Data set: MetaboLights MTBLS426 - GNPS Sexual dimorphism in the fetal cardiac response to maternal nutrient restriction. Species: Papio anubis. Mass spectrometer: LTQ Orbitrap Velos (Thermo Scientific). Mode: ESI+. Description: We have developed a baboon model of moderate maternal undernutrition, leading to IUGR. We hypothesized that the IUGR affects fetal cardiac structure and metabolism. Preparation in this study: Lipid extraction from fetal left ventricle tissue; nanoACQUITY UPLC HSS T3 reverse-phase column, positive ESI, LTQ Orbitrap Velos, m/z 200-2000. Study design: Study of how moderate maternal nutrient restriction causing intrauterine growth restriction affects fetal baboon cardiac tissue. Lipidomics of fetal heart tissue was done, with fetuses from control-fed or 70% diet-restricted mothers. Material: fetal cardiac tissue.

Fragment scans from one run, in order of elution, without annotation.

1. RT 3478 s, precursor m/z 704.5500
peak_list <- data.frame(peak_mz = c(184.0684, 313.3779, 314.3470, 339.3665, 340.3657, 341.3753, 364.3475, 365.3382, 366.3273, 390.3824, 391.3633, 392.4442, 563.7160, 685.7636, 686.6976),
  relInt = c(54, 37, 44, 150, 281, 178, 726, 999, 589, 125, 222, 165, 66, 69, 372))

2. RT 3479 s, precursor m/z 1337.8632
peak_list <- data.frame(peak_mz = c(408.6925, 544.5613, 553.3639, 606.3273, 630.9091, 648.5608, 717.3676, 783.2584, 792.9297, 794.7419, 814.2890, 954.8556, 969.8780, 971.8726, 972.8828, 1117.0254, 1118.7676, 1134.1107, 1134.9364, 1157.8508, 1176.3856, 1320.0605),
  relInt = c(73, 164, 84, 55, 72, 258, 128, 108, 170, 128, 57, 319, 488, 467, 476, 800, 175, 341, 471, 315, 72, 999))

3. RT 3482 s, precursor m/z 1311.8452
peak_list <- data.frame(peak_mz = c(340.6837, 604.7218, 622.5578, 763.0891, 767.0758, 924.0433, 929.0058, 947.0010, 971.9901, 1090.9731, 1108.9705, 1131.8811, 1149.8513, 1200.1082, 1294.0662),
  relInt = c(92, 529, 212, 185, 46, 64, 147, 193, 160, 999, 405, 67, 160, 87, 642))

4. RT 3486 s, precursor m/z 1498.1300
peak_list <- data.frame(peak_mz = c(653.7900, 654.7702, 655.8324, 703.7864, 704.7591, 718.7006, 721.5856, 722.8126, 723.9135, 737.9178, 775.7592, 780.6851, 794.8369, 795.8845, 868.7986, 869.9397, 937.0085, 977.8024, 978.9087, 1018.0833, 1018.9884, 1439.4829),
  relInt = c(356, 198, 445, 545, 459, 196, 303, 248, 270, 252, 266, 279, 295, 999, 180, 250, 327, 637, 635, 172, 179, 279))

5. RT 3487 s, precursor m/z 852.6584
peak_list <- data.frame(peak_mz = c(183.9846, 488.4576, 577.7180, 612.6333, 627.7054, 629.7176, 653.7034, 711.6787, 720.7991, 721.8374, 792.6775, 793.6732, 794.7371, 834.8924),
  relInt = c(65, 51, 48, 30, 37, 48, 60, 80, 70, 214, 165, 281, 999, 38))

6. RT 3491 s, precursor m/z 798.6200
peak_list <- data.frame(peak_mz = c(124.9997, 184.0732, 185.0768, 186.0775, 187.0810),
  relInt = c(35, 999, 320, 255, 37))

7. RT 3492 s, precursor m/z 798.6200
peak_list <- data.frame(peak_mz = c(184.0297, 184.9879, 185.9807, 186.9930, 527.4443, 528.4222, 529.4249, 656.6931, 657.6658, 755.6761),
  relInt = c(999, 344, 210, 31, 42, 83, 64, 21, 29, 74))

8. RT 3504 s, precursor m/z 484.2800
peak_list <- data.frame(peak_mz = c(155.0891, 189.1510, 203.1543, 269.2660, 287.2926, 330.3870, 441.3494),
  relInt = c(41, 29, 22, 186, 366, 95, 999))

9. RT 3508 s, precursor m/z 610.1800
peak_list <- data.frame(peak_mz = c(147.0657, 149.0449, 167.0555, 221.0844, 225.0428, 239.0951, 266.9990, 281.0513, 285.0097, 299.0617, 326.9659, 344.9766, 355.0699, 400.9845, 415.0370, 418.9951),
  relInt = c(35, 202, 34, 360, 32, 128, 115, 212, 359, 197, 27, 61, 999, 187, 100, 68))

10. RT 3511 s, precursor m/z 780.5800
peak_list <- data.frame(peak_mz = c(93.0696, 95.0853, 107.0855, 109.1010, 119.0855, 121.1012, 133.1012, 184.0732, 198.0889, 294.3153, 295.3190, 361.2738, 362.2778, 363.2803, 387.2894, 388.2928, 389.2958, 392.2918, 393.2956, 394.2982, 639.5706, 780.5861),
  relInt = c(34, 44, 31, 30, 40, 36, 29, 915, 54, 49, 51, 49, 61, 34, 525, 999, 631, 122, 170, 73, 34, 33))

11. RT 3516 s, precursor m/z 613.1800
peak_list <- data.frame(peak_mz = c(151.1421, 163.1445, 221.1895, 222.1764, 223.2381, 269.1738, 270.2451, 277.2416, 282.1495, 283.1370, 286.2164, 308.3829, 355.1484, 356.1616, 357.1367, 358.1379, 372.2708, 374.2408, 520.7291, 580.3448, 594.7565, 595.9592),
  relInt = c(66, 47, 56, 56, 45, 63, 51, 245, 43, 50, 68, 244, 374, 793, 872, 999, 58, 36, 41, 55, 113, 127))

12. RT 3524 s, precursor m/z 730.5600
peak_list <- data.frame(peak_mz = c(337.3618, 338.3492, 339.3370, 392.4094, 393.3865, 394.3715, 589.6636, 712.7007),
  relInt = c(143, 231, 155, 616, 999, 596, 60, 285))

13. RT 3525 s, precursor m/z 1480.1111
peak_list <- data.frame(peak_mz = c(392.3821, 718.7051, 719.8038, 720.7315, 721.7484, 729.7518, 733.9130, 734.6835, 735.8074, 747.5429, 753.7168, 760.8557, 762.0092, 762.7367, 763.6937, 776.6753, 777.8788, 903.8273, 904.7960, 945.6780, 946.9609, 1422.2556),
  relInt = c(101, 793, 928, 121, 147, 157, 101, 74, 100, 183, 94, 99, 234, 999, 849, 120, 89, 72, 90, 106, 99, 143))

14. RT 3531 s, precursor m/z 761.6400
peak_list <- data.frame(peak_mz = c(184.0485, 185.0491, 186.0937, 743.7126),
  relInt = c(999, 260, 74, 109))

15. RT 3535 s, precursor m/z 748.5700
peak_list <- data.frame(peak_mz = c(184.0163, 185.0014, 186.0054, 280.3460, 364.3144, 605.6831, 606.6890, 607.6919, 624.6765, 650.7760),
  relInt = c(698, 159, 56, 50, 30, 88, 155, 999, 119, 22))

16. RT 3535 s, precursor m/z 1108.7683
peak_list <- data.frame(peak_mz = c(586.7337, 603.6673, 604.7527, 622.7731, 766.8870, 784.8196, 928.8972, 946.2362, 946.9243, 984.8530, 1090.9398),
  relInt = c(56, 48, 557, 82, 95, 21, 200, 41, 125, 24, 999))

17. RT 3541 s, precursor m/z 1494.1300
peak_list <- data.frame(peak_mz = c(605.7720, 606.6920, 607.6472, 706.6880, 732.7858, 734.8668, 746.7102, 747.7504, 748.7065, 749.8461, 760.8244, 761.7083, 762.8318, 773.8739, 776.8569, 788.8616, 915.7770, 918.8867, 945.2365, 946.0739, 947.0227, 1435.3523),
  relInt = c(239, 316, 118, 108, 783, 57, 281, 177, 151, 31, 71, 56, 999, 38, 130, 87, 65, 30, 23, 57, 29, 108))

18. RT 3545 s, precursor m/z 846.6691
peak_list <- data.frame(peak_mz = c(184.0341, 526.5514, 661.8425, 704.6594, 705.7657, 786.8120, 787.7949, 788.7891),
  relInt = c(271, 41, 36, 22, 999, 24, 55, 207))

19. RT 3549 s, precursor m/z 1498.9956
peak_list <- data.frame(peak_mz = c(392.4648, 647.7427, 734.7180, 735.9647, 736.8700, 746.6896, 747.6389, 748.6562, 750.7543, 751.6188, 753.0061, 753.6814, 762.7816, 763.7972, 764.6962, 765.8474, 767.9119, 894.6874, 912.8601, 921.1254, 946.9427, 979.9381),
  relInt = c(121, 110, 716, 508, 514, 214, 436, 303, 144, 153, 136, 384, 186, 999, 118, 694, 194, 139, 953, 146, 162, 179))

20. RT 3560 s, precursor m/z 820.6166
peak_list <- data.frame(peak_mz = c(184.0045, 504.4242, 506.4974, 508.4348, 552.4366, 677.8286, 678.6503, 679.6602, 760.5972, 761.6312),
  relInt = c(999, 62, 22, 30, 134, 27, 33, 354, 76, 63))

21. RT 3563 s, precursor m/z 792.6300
peak_list <- data.frame(peak_mz = c(98.9839, 124.9998, 146.9818, 184.0732, 185.0768, 186.0775, 187.0809),
  relInt = c(22, 93, 31, 999, 304, 261, 42))

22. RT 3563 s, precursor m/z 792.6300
peak_list <- data.frame(peak_mz = c(184.0329, 185.0125, 186.0024, 187.0114, 650.6637, 651.6459, 733.6385, 748.5921),
  relInt = c(999, 346, 248, 36, 23, 103, 563, 28))

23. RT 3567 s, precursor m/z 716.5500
peak_list <- data.frame(peak_mz = c(339.3553, 364.3283, 378.3464, 392.3586, 575.6171, 698.7017),
  relInt = c(258, 43, 999, 44, 22, 125))

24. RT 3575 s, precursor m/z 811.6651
peak_list <- data.frame(peak_mz = c(184.0489, 627.6677, 628.6680, 751.6552, 752.6682, 793.7876),
  relInt = c(999, 92, 59, 541, 265, 215))

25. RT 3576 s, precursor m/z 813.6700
peak_list <- data.frame(peak_mz = c(184.0238, 185.0179, 186.0714, 629.6545, 752.7444, 753.6855, 754.7619, 794.7747, 795.8519),
  relInt = c(999, 168, 31, 37, 40, 251, 72, 96, 104))

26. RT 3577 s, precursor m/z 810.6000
peak_list <- data.frame(peak_mz = c(146.9818, 184.0732, 185.0767, 467.2542, 605.5507, 627.5321, 751.5247, 810.5979),
  relInt = c(417, 999, 29, 24, 217, 574, 407, 281))

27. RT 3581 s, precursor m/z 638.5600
peak_list <- data.frame(peak_mz = c(289.3536, 306.3285, 307.3153, 308.3330, 309.2580, 311.2482, 312.2665, 313.3556, 337.3655, 338.2869, 339.3080, 340.3260, 341.3313, 353.1949, 367.3818, 381.4243, 533.6506, 564.7385, 602.6142, 603.6262, 620.6768, 621.6539),
  relInt = c(33, 34, 726, 678, 29, 74, 44, 31, 85, 154, 190, 130, 125, 31, 100, 46, 52, 40, 91, 976, 263, 999))

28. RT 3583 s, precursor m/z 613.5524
peak_list <- data.frame(peak_mz = c(135.0384, 151.1044, 161.0617, 163.0879, 179.0971, 189.1724, 203.2123, 259.2639, 269.2823, 277.2592, 289.3606, 295.3198, 305.3452, 307.3623, 333.4043, 355.8280, 357.3011, 521.6696, 539.6394, 577.7640, 595.7097, 596.7771),
  relInt = c(23, 45, 29, 32, 27, 25, 34, 29, 47, 222, 87, 31, 138, 999, 30, 23, 42, 24, 56, 59, 522, 25))

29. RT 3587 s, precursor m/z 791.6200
peak_list <- data.frame(peak_mz = c(124.9997, 184.0731, 185.0767, 186.0774),
  relInt = c(40, 999, 291, 187))

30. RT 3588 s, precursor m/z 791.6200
peak_list <- data.frame(peak_mz = c(183.9999, 185.0081, 186.0211),
  relInt = c(999, 278, 124))

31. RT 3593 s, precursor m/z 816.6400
peak_list <- data.frame(peak_mz = c(124.9997, 146.9816, 184.0731, 185.0767, 186.0773, 307.3002, 369.2111, 633.5203, 675.5297, 757.5106),
  relInt = c(31, 105, 999, 175, 74, 21, 44, 45, 21, 61))

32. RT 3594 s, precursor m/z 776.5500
peak_list <- data.frame(peak_mz = c(120.9661, 145.9978, 164.0083, 184.0732, 185.0768, 186.0775, 198.0887, 294.3156, 307.2996, 385.2735, 392.2922, 414.2740, 465.2374, 613.5557, 635.5365, 651.5883, 653.5482, 732.5001, 733.5134, 776.5502),
  relInt = c(112, 36, 308, 999, 129, 64, 22, 22, 71, 399, 81, 32, 89, 97, 201, 35, 25, 39, 644, 187))

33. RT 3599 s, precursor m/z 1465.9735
peak_list <- data.frame(peak_mz = c(505.9489, 613.6844, 720.0128, 721.8153, 732.8119, 734.6932, 745.9115, 747.5861, 748.7755, 772.1926, 788.7328, 839.5111, 919.0551, 1031.9813, 1110.9143, 1186.0760, 1201.8705, 1204.1564, 1232.2904, 1368.4031, 1448.2782, 1449.0548),
  relInt = c(132, 364, 171, 142, 316, 369, 295, 157, 224, 158, 142, 142, 146, 324, 173, 409, 166, 131, 329, 225, 999, 201))

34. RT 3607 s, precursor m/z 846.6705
peak_list <- data.frame(peak_mz = c(184.0413, 508.5755, 526.4451, 578.5479, 661.8643, 705.2236, 705.8795, 723.7056, 748.8387, 786.9761, 787.7423, 788.8067, 803.8720, 829.0446),
  relInt = c(999, 41, 30, 125, 246, 31, 120, 36, 23, 27, 112, 640, 27, 48))

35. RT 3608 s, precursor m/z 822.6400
peak_list <- data.frame(peak_mz = c(183.9859, 184.9833, 186.0121, 509.5232, 552.4592, 553.4519, 554.4897, 681.7137, 762.6437, 763.6457),
  relInt = c(999, 162, 61, 26, 41, 95, 58, 139, 21, 38))

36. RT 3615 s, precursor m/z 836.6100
peak_list <- data.frame(peak_mz = c(184.0043, 651.6949, 653.7145, 695.7565, 776.8390, 777.7380, 778.8288),
  relInt = c(375, 300, 198, 48, 126, 999, 21))

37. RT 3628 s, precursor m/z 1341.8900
peak_list <- data.frame(peak_mz = c(401.6627, 505.4181, 519.3577, 601.7346, 621.4207, 633.3608, 634.8541, 652.7615, 769.5157, 810.8317, 811.8643, 820.7811, 958.9937, 972.6854, 973.6902, 974.9794, 975.9863, 996.7765, 1002.6834, 1099.7416, 1282.9526, 1324.0031),
  relInt = c(201, 111, 116, 95, 309, 220, 143, 137, 95, 134, 147, 101, 192, 139, 255, 227, 379, 112, 165, 120, 133, 999))

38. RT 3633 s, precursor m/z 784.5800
peak_list <- data.frame(peak_mz = c(183.9926, 184.9692, 309.2914, 389.3753, 390.3544, 391.3696, 392.3425, 393.3298, 394.3327, 395.3283, 396.3310, 577.6521, 601.7159, 642.6992, 643.6826, 659.6042, 660.6712, 723.6649, 724.6416, 725.6068, 765.7134, 766.7112),
  relInt = c(999, 52, 21, 38, 110, 141, 215, 336, 337, 182, 49, 26, 96, 52, 101, 35, 25, 22, 187, 557, 92, 77))

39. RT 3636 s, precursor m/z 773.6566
peak_list <- data.frame(peak_mz = c(184.0416, 184.9936, 496.4699, 633.7183, 650.7699, 731.7013, 755.8454, 756.8287),
  relInt = c(999, 120, 103, 33, 42, 105, 51, 86))

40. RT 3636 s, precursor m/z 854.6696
peak_list <- data.frame(peak_mz = c(125.0002, 146.9817, 151.1482, 184.0730, 185.0763, 186.0763, 230.8014, 327.7244, 344.9077, 383.0727, 474.5758, 557.3256, 611.5931, 670.6049, 671.6131, 695.6713, 795.6107, 814.9335),
  relInt = c(53, 89, 30, 999, 118, 52, 32, 37, 37, 29, 30, 30, 30, 103, 690, 31, 145, 30))

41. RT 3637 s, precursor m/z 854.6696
peak_list <- data.frame(peak_mz = c(184.1056, 492.5145, 503.5342, 521.6390, 523.6534, 551.6147, 572.5256, 573.4940, 577.7932, 579.7092, 598.5964, 599.6083, 655.8444, 671.8125, 759.8869, 794.8789, 795.7736, 796.8220, 810.8442, 819.9515, 836.9452, 837.8404),
  relInt = c(55, 35, 30, 27, 71, 29, 25, 37, 92, 57, 37, 48, 65, 122, 40, 126, 999, 193, 38, 42, 114, 50))

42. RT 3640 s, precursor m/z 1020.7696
peak_list <- data.frame(peak_mz = c(313.2807, 339.3055, 477.4968, 479.5193, 489.4753, 491.4953, 517.4560, 531.5120, 575.6078, 577.6180, 578.6141, 579.6537, 601.6124, 602.7930, 603.6346, 605.5577, 747.6680, 776.7877, 860.7193, 951.9566, 985.8828, 1002.9988),
  relInt = c(87, 79, 202, 210, 63, 51, 83, 64, 242, 999, 141, 446, 311, 51, 646, 92, 69, 62, 58, 59, 69, 117))

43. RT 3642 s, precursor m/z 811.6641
peak_list <- data.frame(peak_mz = c(184.0163, 627.6431, 628.6451, 751.6438, 752.6327, 793.7667),
  relInt = c(999, 153, 82, 920, 487, 180))

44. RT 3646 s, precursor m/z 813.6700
peak_list <- data.frame(peak_mz = c(184.0391, 185.0081, 753.7341, 754.7613, 794.8960, 795.9451),
  relInt = c(999, 104, 135, 60, 59, 77))

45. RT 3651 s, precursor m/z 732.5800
peak_list <- data.frame(peak_mz = c(184.0580, 339.3794, 340.3717, 341.3818, 364.3659, 365.3574, 366.4160, 368.4363, 392.3864, 393.3944, 394.3744, 713.7826, 714.7383),
  relInt = c(460, 177, 275, 138, 50, 72, 28, 26, 659, 999, 558, 90, 345))

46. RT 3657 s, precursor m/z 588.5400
peak_list <- data.frame(peak_mz = c(236.2371, 248.2371, 250.2524, 262.2528, 266.2478, 280.2635, 283.2646, 570.5652),
  relInt = c(31, 309, 130, 999, 52, 177, 38, 21))

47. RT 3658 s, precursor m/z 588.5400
peak_list <- data.frame(peak_mz = c(248.2092, 250.2860, 262.2437, 266.3076, 280.3256, 313.3859, 314.3121, 315.3197, 530.4428, 552.7084, 553.6140, 558.6705, 570.0658, 570.7024, 571.6087),
  relInt = c(189, 60, 759, 22, 75, 184, 366, 247, 30, 21, 745, 184, 104, 999, 437))

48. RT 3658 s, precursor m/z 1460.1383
peak_list <- data.frame(peak_mz = c(392.3524, 559.9313, 575.4960, 636.4584, 642.6080, 698.5436, 718.7438, 730.7998, 742.7444, 744.7544, 757.0305, 832.7690, 851.5465, 855.6271, 863.5863, 910.1097, 969.6881, 1122.9498, 1146.2244, 1401.3123, 1428.2640, 1441.6516),
  relInt = c(939, 195, 204, 236, 223, 249, 274, 999, 308, 170, 205, 189, 452, 363, 167, 405, 242, 210, 174, 194, 270, 295))

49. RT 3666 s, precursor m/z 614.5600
peak_list <- data.frame(peak_mz = c(262.2713, 264.2722, 265.2511, 313.2889, 314.2939, 315.2916, 339.3557, 340.3017, 341.3878, 577.6800, 578.7059, 579.6166, 596.7440, 597.6279),
  relInt = c(22, 41, 21, 202, 417, 217, 151, 306, 256, 24, 29, 859, 182, 999))

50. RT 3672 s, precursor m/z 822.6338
peak_list <- data.frame(peak_mz = c(184.0449, 185.0298, 554.5228, 582.5553, 681.7224, 762.7764, 763.7731),
  relInt = c(999, 38, 53, 31, 146, 142, 143))

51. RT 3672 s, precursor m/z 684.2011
peak_list <- data.frame(peak_mz = c(147.0655, 149.0448, 167.0555, 207.0322, 221.0843, 223.0636, 225.0428, 239.0949, 266.9987, 281.0511, 285.0096, 295.1031, 299.0616, 341.0176, 355.0699, 359.0285, 400.9846, 415.0374, 418.9952, 429.0884, 475.0033, 489.0562),
  relInt = c(55, 333, 53, 69, 481, 83, 344, 190, 73, 196, 238, 42, 173, 999, 765, 997, 182, 40, 66, 448, 85, 31))

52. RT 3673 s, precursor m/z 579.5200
peak_list <- data.frame(peak_mz = c(123.0570, 135.0486, 136.0492, 137.0755, 149.0891, 151.1138, 163.1003, 165.1319, 166.1375, 221.2361, 239.2383, 240.2316, 247.2506, 248.2521, 265.2834, 266.2513, 267.2299, 313.3203, 314.3300, 321.3379, 322.3097, 504.6081),
  relInt = c(68, 134, 56, 84, 91, 84, 63, 103, 50, 53, 501, 397, 245, 225, 999, 985, 86, 236, 273, 150, 201, 151))

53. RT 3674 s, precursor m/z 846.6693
peak_list <- data.frame(peak_mz = c(184.0015, 504.5469, 508.4579, 547.4817, 573.5162, 578.4736, 589.6060, 590.6353, 603.7462, 661.7305, 663.7177, 704.6573, 705.7838, 723.6756, 748.6422, 786.6917, 787.6813, 788.7560, 803.6498, 828.8603, 829.7981, 837.3808),
  relInt = c(999, 28, 48, 57, 28, 126, 26, 37, 23, 875, 52, 27, 378, 138, 23, 193, 981, 270, 441, 109, 23, 27))

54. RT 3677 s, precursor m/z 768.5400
peak_list <- data.frame(peak_mz = c(95.0853, 124.9997, 184.0731, 185.0768, 203.1790, 252.2682, 264.2685, 265.2719, 282.2789, 341.3047, 377.3040, 627.5341),
  relInt = c(28, 36, 999, 63, 22, 23, 193, 147, 23, 118, 21, 98))

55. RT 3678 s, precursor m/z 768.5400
peak_list <- data.frame(peak_mz = c(184.0241, 264.2687, 265.2630, 378.3264, 392.3568, 406.3602, 586.7374, 587.7117, 588.7140, 589.7389, 605.7099, 627.6069, 628.2470, 709.6285),
  relInt = c(104, 63, 43, 29, 25, 23, 22, 107, 27, 20, 34, 999, 22, 24))

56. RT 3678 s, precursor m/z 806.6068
peak_list <- data.frame(peak_mz = c(184.0612, 361.3730, 392.4164, 415.4428, 418.4310, 446.4653, 665.7988, 746.7483, 747.7335, 762.7486, 763.7436, 788.1926, 788.8127),
  relInt = c(142, 178, 889, 417, 56, 999, 205, 22, 68, 42, 21, 25, 221))

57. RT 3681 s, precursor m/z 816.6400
peak_list <- data.frame(peak_mz = c(183.9798, 184.9979, 185.9740, 757.6420, 773.5386),
  relInt = c(999, 246, 107, 401, 25))

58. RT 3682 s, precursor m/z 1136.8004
peak_list <- data.frame(peak_mz = c(264.2874, 614.8746, 632.7677, 650.8114, 794.8652, 813.0106, 956.9291, 974.2054, 974.9426, 1118.9987),
  relInt = c(30, 41, 705, 105, 86, 41, 195, 24, 117, 999))

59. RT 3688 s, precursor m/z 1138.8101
peak_list <- data.frame(peak_mz = c(264.2925, 632.7713, 633.7630, 634.7750, 650.9850, 651.9873, 652.8115, 796.8633, 814.8774, 958.0107, 959.0142, 976.7340, 1120.9485, 1121.8176),
  relInt = c(22, 180, 286, 321, 31, 20, 47, 50, 24, 33, 166, 91, 999, 31))

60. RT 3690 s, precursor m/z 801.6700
peak_list <- data.frame(peak_mz = c(184.0120, 185.0227, 186.0227, 522.4600, 782.9294, 783.8353),
  relInt = c(999, 210, 75, 23, 67, 122))
